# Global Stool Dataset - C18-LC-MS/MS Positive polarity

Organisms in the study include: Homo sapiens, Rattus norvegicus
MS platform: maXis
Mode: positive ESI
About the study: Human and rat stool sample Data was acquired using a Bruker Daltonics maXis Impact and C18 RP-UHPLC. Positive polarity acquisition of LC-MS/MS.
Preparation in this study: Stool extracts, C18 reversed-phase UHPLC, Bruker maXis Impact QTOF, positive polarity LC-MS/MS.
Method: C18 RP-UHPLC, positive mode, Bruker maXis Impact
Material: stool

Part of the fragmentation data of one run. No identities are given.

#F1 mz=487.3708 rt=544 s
Peak m/z	rel. int.
487.371	100
267.152	12
233.155	15
203.177	10
189.161	10
167.095	8
165.085	11
159.115	9
158.993	11
151.105	12
147.114	11
135.119	9
109.114	10
95.084	9

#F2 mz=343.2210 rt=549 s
Peak m/z	rel. int.
343.221	100
285.115	10
265.186	10
246.130	11
229.181	13
222.116	10
202.100	12
182.197	10
137.072	11
135.116	16
117.072	10
107.086	12
95.089	10
70.997	11

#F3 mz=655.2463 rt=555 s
Peak m/z	rel. int.
655.245	84
486.112	18
485.114	20
484.111	67
395.148	22
370.209	18
359.218	24
284.100	24
283.093	100
267.092	15
265.069	14
240.001	19
212.038	13
196.009	16

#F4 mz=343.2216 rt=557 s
Peak m/z	rel. int.
343.222	100
341.219	12
205.080	7
187.075	9
173.133	7
163.073	8
159.075	10
151.112	7
151.034	10
145.062	12
133.103	8
120.093	7
107.086	10
105.032	8

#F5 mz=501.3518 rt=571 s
Peak m/z	rel. int.
501.352	100
499.372	49
498.365	3
481.361	3
424.327	3
349.273	3
347.248	3
337.271	3
304.093	3
235.157	3
229.153	4
187.143	3
177.162	5
161.136	3

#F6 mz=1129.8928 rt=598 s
Peak m/z	rel. int.
361.299	4
360.297	37
359.296	100
342.285	5
341.282	18
323.272	6
263.199	4
249.183	4
245.224	4
223.167	3
209.152	3
195.137	5
163.147	4
149.131	4

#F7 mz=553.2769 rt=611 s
Peak m/z	rel. int.
553.276	100
551.356	15
535.269	6
526.288	3
525.277	11
510.255	7
509.252	12
481.255	3
465.221	4
453.264	5
421.197	3
409.239	6
343.182	4
203.176	3

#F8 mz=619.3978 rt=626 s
Peak m/z	rel. int.
619.397	100
561.395	6
455.349	4
323.253	81
321.237	11
320.219	4
319.219	20
203.178	3
201.160	5
163.149	4
147.044	7
140.069	4
135.115	5
119.084	6

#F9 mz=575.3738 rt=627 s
Peak m/z	rel. int.
575.373	100
518.370	3
517.369	8
407.222	2
351.205	2
335.177	2
323.277	2
323.248	2
301.140	4
288.208	2
275.214	3
261.146	2
243.214	3
147.084	2

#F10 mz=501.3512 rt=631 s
Peak m/z	rel. int.
501.354	100
499.356	11
486.324	2
481.319	3
377.307	3
357.230	4
221.184	3
192.177	2
187.144	3
175.143	2
135.113	2
125.134	2
121.098	3
107.086	2

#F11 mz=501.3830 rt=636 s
Peak m/z	rel. int.
501.379	100
499.360	21
483.360	10
357.230	10
335.248	10
327.229	9
323.252	12
279.161	13
255.206	12
251.159	9
238.095	10
142.050	9
105.066	9
99.929	10

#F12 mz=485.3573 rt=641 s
Peak m/z	rel. int.
485.357	100
482.364	5
373.224	7
357.230	5
355.211	4
322.274	8
321.274	31
219.043	4
175.078	4
166.093	6
160.073	24
159.121	6
137.103	4
125.054	4
